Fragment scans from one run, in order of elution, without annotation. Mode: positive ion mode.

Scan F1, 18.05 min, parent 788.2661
74.0503 = 3
163.0596 = 7
174.9530 = 4
207.0690 = 7
223.0317 = 2
237.0780 = 100
238.0786 = 18
239.0778 = 11
311.0940 = 3
430.0816 = 3
514.4083 = 3

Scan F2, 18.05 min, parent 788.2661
59.0485 = 5
69.0690 = 4
73.0457 = 32
89.0423 = 6
133.0110 = 5
147.0673 = 7
163.0598 = 3
205.0532 = 5
207.0313 = 12
223.0212 = 5
237.0788 = 100
238.0809 = 27
239.0766 = 17
341.0149 = 3

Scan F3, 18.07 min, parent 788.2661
73.0463 = 3
89.0428 = 6
117.0877 = 5
136.1123 = 3
163.0566 = 4
207.0679 = 3
221.0842 = 6
237.0779 = 100
238.0787 = 43
239.0769 = 22
281.0492 = 4
311.0977 = 6
312.0972 = 3
355.0608 = 3

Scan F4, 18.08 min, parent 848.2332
163.0583 = 3
237.0780 = 100
238.0786 = 23
239.0751 = 13
311.0973 = 8
312.1007 = 4
313.0891 = 2
341.0120 = 2
355.0662 = 6
371.0988 = 6
385.1147 = 4
445.1143 = 3
848.2325 = 6

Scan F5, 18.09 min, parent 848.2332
73.0470 = 12
89.0419 = 2
147.0634 = 3
163.0629 = 2
207.0678 = 3
208.0658 = 3
237.0783 = 100
238.0788 = 22
239.0757 = 10
281.0500 = 3
311.1010 = 3
326.9699 = 2
341.0161 = 2

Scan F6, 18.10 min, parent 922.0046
203.1612 = 23
269.2480 = 33
382.2746 = 17
452.9351 = 24
509.1028 = 9
701.7613 = 7
922.0049 = 100

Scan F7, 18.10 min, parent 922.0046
81.0329 = 12
223.0631 = 3
252.1821 = 20
321.9290 = 5
341.9393 = 7
429.0854 = 5
639.4954 = 13
642.3093 = 8
922.0073 = 100

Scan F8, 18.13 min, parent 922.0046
525.4778 = 5
582.5234 = 1
604.9046 = 9
663.6302 = 4
893.5383 = 4
922.0059 = 100

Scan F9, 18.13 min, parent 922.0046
58.0641 = 4
309.2802 = 6
531.8395 = 20
625.3555 = 1
675.5818 = 1
729.5401 = 6
790.9813 = 9
922.0067 = 100

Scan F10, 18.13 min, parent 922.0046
84.0796 = 13
167.9363 = 20
225.1481 = 25
281.0490 = 21
321.9276 = 14
327.9780 = 32
341.9350 = 60
467.3687 = 22
563.9659 = 20
565.9683 = 15
566.9492 = 19
677.9649 = 24
789.9773 = 23
922.0028 = 100

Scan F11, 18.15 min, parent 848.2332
237.0786 = 100
238.0800 = 17
239.0761 = 6
311.0964 = 11
313.0904 = 2
371.1048 = 2
385.1172 = 2
848.2316 = 5

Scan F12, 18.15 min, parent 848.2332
73.0462 = 11
147.0633 = 5
163.0595 = 3
207.0677 = 8
208.0681 = 3
223.0242 = 5
237.0785 = 100
238.0801 = 15
239.0759 = 14
266.9996 = 5
267.9983 = 2
311.0964 = 2

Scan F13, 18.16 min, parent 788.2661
73.0452 = 11
89.0408 = 4
111.0784 = 3
147.0633 = 3
163.0596 = 8
207.0295 = 15
207.0690 = 10
221.0837 = 6
237.0785 = 100
238.0799 = 18
239.0746 = 22
281.0500 = 13
309.2557 = 3
610.3026 = 3

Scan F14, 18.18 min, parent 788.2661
73.0473 = 3
86.0960 = 4
207.0287 = 3
207.0661 = 3
237.0787 = 100
238.0790 = 11
239.0760 = 11
281.0478 = 4
313.0917 = 7
367.8210 = 3
514.4158 = 2

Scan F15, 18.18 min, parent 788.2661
73.0470 = 8
89.0336 = 7
134.0527 = 5
163.0586 = 11
207.0291 = 13
207.0682 = 28
221.0844 = 11
237.0779 = 100
238.0143 = 5
238.0793 = 26
239.0740 = 9
281.0498 = 9
297.0456 = 3
534.5879 = 4

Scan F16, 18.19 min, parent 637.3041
53.0390 = 36
80.9741 = 28
163.0102 = 27
269.1441 = 55
284.1082 = 81
291.1542 = 40
295.1003 = 25
337.0236 = 67
393.0833 = 100
409.2875 = 38
472.1169 = 32
525.1775 = 34
581.2358 = 54
635.5129 = 33

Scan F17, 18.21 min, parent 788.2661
73.0448 = 4
173.1308 = 2
207.0323 = 2
221.0824 = 5
237.0781 = 100
238.0791 = 20
239.0744 = 12
311.0970 = 9
312.1001 = 2
408.2472 = 2
418.0383 = 2
636.4083 = 3

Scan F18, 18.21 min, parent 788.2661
73.0460 = 6
85.0999 = 8
162.1113 = 3
184.0691 = 5
205.0535 = 11
207.0318 = 4
207.0681 = 27
207.9718 = 8
209.0308 = 4
221.0832 = 11
237.0777 = 100
238.0791 = 50
239.0781 = 17
281.0499 = 6

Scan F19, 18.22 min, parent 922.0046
652.3365 = 5
684.8524 = 4
685.5437 = 7
733.6541 = 2
761.5502 = 30
878.8309 = 4
886.5703 = 13
922.0046 = 100

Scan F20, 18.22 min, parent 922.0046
235.1320 = 2
299.9282 = 11
565.9658 = 10
666.4267 = 6
789.9854 = 5
797.4351 = 7
890.6128 = 3
922.0064 = 100

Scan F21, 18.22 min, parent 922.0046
73.0445 = 36
93.0736 = 15
155.9798 = 19
171.1122 = 23
257.9521 = 49
281.0496 = 33
340.9207 = 23
379.0273 = 21
452.9503 = 52
533.7614 = 41
677.9704 = 31
678.9636 = 35
789.9852 = 40
922.0070 = 100

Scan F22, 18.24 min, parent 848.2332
73.0461 = 16
74.0460 = 2
163.0590 = 4
207.0297 = 5
207.0677 = 11
221.0831 = 2
237.0506 = 3
237.0784 = 100
238.0791 = 19
239.0745 = 10
266.9980 = 3
281.0500 = 4
311.0958 = 4
341.0164 = 2

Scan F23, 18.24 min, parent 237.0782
55.0535 = 45
58.0234 = 100
59.0312 = 37
73.0452 = 73
117.0153 = 22
117.0576 = 39
127.0554 = 10
128.0484 = 10
139.0514 = 74
142.0667 = 59
142.0972 = 3
147.0680 = 34
165.0681 = 49
166.0592 = 14

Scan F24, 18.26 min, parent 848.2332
163.0605 = 3
221.0845 = 3
237.0785 = 100
238.0789 = 21
239.0759 = 17
311.0940 = 5
355.0716 = 4

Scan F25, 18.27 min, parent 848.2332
73.0470 = 11
147.0652 = 2
189.0179 = 2
207.0333 = 5
207.0678 = 10
208.0644 = 2
221.0840 = 4
223.0250 = 4
237.0782 = 100
238.0790 = 20
239.0764 = 12
240.0882 = 2
283.8620 = 2

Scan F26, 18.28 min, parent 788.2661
59.0507 = 3
73.0460 = 12
74.0456 = 4
75.0420 = 3
147.0639 = 5
163.0592 = 3
237.0786 = 100
238.0797 = 25
239.0757 = 7
311.0975 = 9
312.0955 = 3
512.3890 = 2

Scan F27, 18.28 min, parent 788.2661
73.0472 = 13
147.0651 = 6
163.0585 = 4
207.0330 = 8
207.0690 = 6
208.0689 = 5
221.0820 = 6
237.0781 = 100
238.0786 = 23
239.0738 = 10
281.0500 = 4
312.0953 = 3
313.0998 = 5
496.3951 = 4

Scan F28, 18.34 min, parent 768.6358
269.1713 = 34
323.9707 = 18
533.0915 = 3
768.6290 = 100

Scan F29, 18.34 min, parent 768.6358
104.1074 = 49
132.0993 = 14
178.1064 = 10
184.0735 = 32
225.0435 = 19
294.1808 = 11
341.0162 = 21
439.2826 = 7
472.3557 = 21
605.5027 = 17
697.4152 = 20
751.6563 = 8
768.6288 = 100

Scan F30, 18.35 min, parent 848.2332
73.0462 = 2
83.0850 = 2
237.0785 = 100
238.0788 = 18
239.0771 = 10
311.0952 = 7
312.0985 = 2
313.0935 = 3
355.0671 = 4
356.0696 = 2

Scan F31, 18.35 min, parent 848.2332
73.0466 = 18
163.0589 = 9
193.0146 = 3
207.0454 = 2
207.0673 = 8
237.0788 = 100
238.0802 = 20
239.0778 = 9
266.9981 = 2
281.0504 = 5
283.0463 = 3
341.0156 = 2
355.0659 = 3
400.9785 = 3

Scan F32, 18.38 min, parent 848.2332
73.0460 = 3
163.0583 = 2
207.0688 = 3
237.0783 = 100
238.0793 = 27
239.0776 = 13
240.0831 = 2
281.0504 = 5
311.0978 = 6
355.0666 = 3

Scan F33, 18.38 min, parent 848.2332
73.0467 = 8
147.0651 = 3
163.0598 = 2
207.0308 = 7
207.0688 = 7
237.0781 = 100
238.0797 = 17
239.0763 = 12
266.9987 = 3
281.0497 = 4
311.0978 = 2

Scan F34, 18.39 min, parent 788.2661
117.9872 = 4
163.0590 = 5
193.0177 = 3
207.0323 = 3
237.0784 = 100
238.0814 = 19
239.0739 = 11
281.0507 = 3
311.0967 = 8
313.1025 = 3
353.2612 = 2
394.2240 = 3

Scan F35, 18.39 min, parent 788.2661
73.0475 = 21
87.0420 = 3
147.0624 = 4
148.0677 = 4
205.0493 = 5
206.0545 = 5
207.0344 = 3
207.0649 = 7
208.0663 = 3
221.0841 = 3
237.0783 = 100
238.0785 = 27
239.0760 = 6
311.0926 = 4

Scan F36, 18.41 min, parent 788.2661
73.0473 = 4
89.0576 = 2
222.0831 = 3
237.0780 = 100
238.0802 = 26
239.0731 = 13
240.0729 = 4
281.0480 = 2
295.1123 = 4
311.0922 = 2
312.0930 = 3
341.0152 = 4
356.0715 = 3

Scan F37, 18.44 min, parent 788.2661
59.0310 = 3
59.0480 = 2
165.0712 = 4
222.0794 = 4
237.0781 = 100
238.0787 = 28
239.0750 = 24
295.1034 = 2
311.1036 = 3
313.0948 = 4
685.5722 = 2

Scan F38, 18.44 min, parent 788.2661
55.0543 = 3
73.0468 = 11
90.0408 = 3
147.0626 = 3
163.0591 = 3
184.0726 = 6
207.0302 = 10
207.0666 = 16
222.0847 = 3
237.0783 = 100
238.0783 = 42
239.0761 = 17
281.0457 = 2
311.0956 = 3

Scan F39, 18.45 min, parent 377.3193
58.0735 = 32
81.0686 = 27
125.0961 = 22
159.1152 = 26
169.9869 = 45
193.1202 = 25
195.1389 = 19
265.1719 = 16
280.1875 = 42
295.2244 = 19
309.1336 = 16
349.0661 = 19
363.2037 = 37
377.3192 = 100

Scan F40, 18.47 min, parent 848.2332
237.0782 = 100
238.0788 = 16
239.0768 = 11
311.0954 = 3
312.0980 = 4
355.0701 = 4
372.0988 = 7
848.2325 = 6

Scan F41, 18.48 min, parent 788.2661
73.0474 = 6
89.0423 = 9
96.0449 = 6
99.1068 = 4
105.0533 = 3
147.0639 = 4
207.0683 = 15
223.0218 = 3
237.0782 = 100
238.0792 = 17
239.0771 = 10
240.0772 = 3
342.0108 = 4
514.4076 = 3

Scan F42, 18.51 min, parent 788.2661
237.0781 = 100
238.0787 = 17
239.0765 = 23
311.0961 = 5
356.0703 = 2
372.1006 = 2
446.1183 = 2
637.5284 = 2
694.4409 = 4
788.2684 = 3

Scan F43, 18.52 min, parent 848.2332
192.0014 = 3
237.0779 = 100
238.0795 = 33
239.0749 = 11
311.0990 = 9
355.0661 = 4
356.0684 = 3
385.1140 = 2
780.6076 = 3
848.2294 = 7

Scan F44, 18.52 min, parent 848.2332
163.0592 = 6
207.0691 = 3
237.0789 = 100
238.0801 = 27
239.0759 = 12
281.0497 = 6
282.0496 = 3
311.0947 = 7
313.0977 = 2
355.0727 = 3
357.0657 = 3

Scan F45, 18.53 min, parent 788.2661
73.0474 = 9
89.0578 = 3
133.0840 = 7
163.0615 = 5
221.0850 = 5
223.0830 = 3
237.0783 = 100
238.0785 = 20
239.0755 = 15
240.0834 = 6
241.0685 = 3
281.0494 = 3
311.0983 = 5
312.1027 = 3

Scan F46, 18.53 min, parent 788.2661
57.0701 = 3
59.0320 = 4
59.0488 = 6
64.9766 = 4
73.0473 = 6
83.0841 = 4
121.0263 = 4
133.0475 = 3
163.0596 = 7
207.0335 = 5
207.0675 = 17
237.0788 = 100
238.0783 = 27
239.0763 = 10

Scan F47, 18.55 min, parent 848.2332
237.0781 = 100
238.0790 = 29
239.0769 = 12
267.1326 = 3
311.0954 = 8
355.0692 = 3
371.0996 = 6
385.1155 = 3
459.1306 = 4
461.1305 = 2
520.1068 = 3
848.2318 = 9

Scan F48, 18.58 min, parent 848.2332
75.0425 = 3
237.0785 = 100
238.0794 = 27
239.0781 = 11
311.0973 = 7
312.0977 = 2
313.0944 = 3
355.0683 = 5
371.0999 = 3
385.1166 = 4
459.1352 = 3
848.2312 = 16

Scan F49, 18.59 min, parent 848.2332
57.0338 = 2
73.0457 = 8
147.0657 = 3
205.0534 = 3
207.0681 = 8
237.0782 = 100
238.0794 = 22
239.0768 = 13
248.9872 = 2
266.9977 = 2
341.0154 = 2

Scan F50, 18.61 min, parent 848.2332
73.0474 = 2
237.0786 = 100
237.8158 = 2
238.0785 = 23
239.0761 = 12
281.0483 = 5
311.0974 = 6
341.0155 = 2
355.0688 = 4

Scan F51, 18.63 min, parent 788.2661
166.0605 = 3
207.0293 = 4
237.0782 = 100
237.1260 = 3
238.0780 = 21
239.0771 = 11
240.0719 = 3
266.9969 = 2
311.0941 = 3
312.0946 = 4
313.0952 = 5

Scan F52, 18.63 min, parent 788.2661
59.0299 = 7
71.0476 = 7
73.0466 = 18
149.0600 = 5
161.0794 = 3
205.0520 = 4
207.0306 = 3
207.0674 = 17
208.0318 = 5
237.0786 = 100
238.0777 = 25
239.0755 = 11
250.2523 = 4
281.0473 = 3

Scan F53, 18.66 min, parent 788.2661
73.0445 = 3
205.0474 = 5
221.0804 = 6
233.1718 = 4
237.0780 = 100
238.0783 = 29
239.0751 = 12
240.0785 = 8
296.0992 = 8
311.0938 = 9
312.0967 = 4
313.0940 = 8
429.0884 = 3
788.2681 = 3

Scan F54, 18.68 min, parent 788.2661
73.0464 = 14
126.0312 = 2
148.0629 = 4
207.0300 = 5
207.0699 = 8
236.1460 = 2
237.0779 = 100
238.0791 = 17
239.0768 = 12
281.0484 = 3
514.4011 = 3
574.3323 = 5
679.4432 = 2

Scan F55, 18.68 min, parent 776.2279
147.0706 = 22
222.0829 = 23
223.0622 = 23
226.0568 = 21
297.0796 = 38
343.0163 = 29
355.0679 = 32
371.1017 = 100
372.1043 = 25
373.0984 = 26
429.0868 = 29
445.1181 = 43
447.1160 = 28
505.1041 = 25

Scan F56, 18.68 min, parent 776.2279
73.0458 = 100
184.0735 = 22
266.9976 = 36
268.0010 = 29
281.0497 = 26
283.0462 = 16
326.9639 = 22
341.0155 = 24
343.0146 = 24
355.0683 = 62
356.0660 = 37
357.0646 = 37
415.0309 = 18
653.5145 = 15

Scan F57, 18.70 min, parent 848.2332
237.0784 = 100
238.0785 = 21
239.0778 = 12
311.0988 = 8
356.0653 = 3
848.2326 = 4

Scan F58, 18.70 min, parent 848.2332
133.0476 = 2
163.0600 = 2
165.0664 = 2
207.0298 = 3
237.0782 = 100
238.0792 = 19
239.0764 = 12
311.0944 = 4
355.0699 = 6

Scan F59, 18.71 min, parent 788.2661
157.8999 = 4
163.0595 = 4
179.1549 = 5
221.0813 = 5
223.0243 = 3
237.0786 = 100
238.0797 = 23
239.0754 = 12
240.0769 = 5
281.0468 = 4
311.0979 = 6
312.0950 = 6
350.2001 = 4
710.4510 = 3

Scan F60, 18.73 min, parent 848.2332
73.0471 = 16
74.0491 = 2
133.0504 = 2
163.0589 = 4
207.0696 = 8
223.0273 = 3
237.0783 = 100
238.0797 = 23
239.0762 = 7
266.9980 = 3
281.0517 = 5
312.0932 = 3
343.0142 = 4
415.0355 = 2

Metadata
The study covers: Tolypocladium inflatum, Tolypocladium geodes, Tolypocladium cylindrosporum, Tolypocladium tundrense
Mass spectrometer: 6545 Q-TOF LC/MS
Preparation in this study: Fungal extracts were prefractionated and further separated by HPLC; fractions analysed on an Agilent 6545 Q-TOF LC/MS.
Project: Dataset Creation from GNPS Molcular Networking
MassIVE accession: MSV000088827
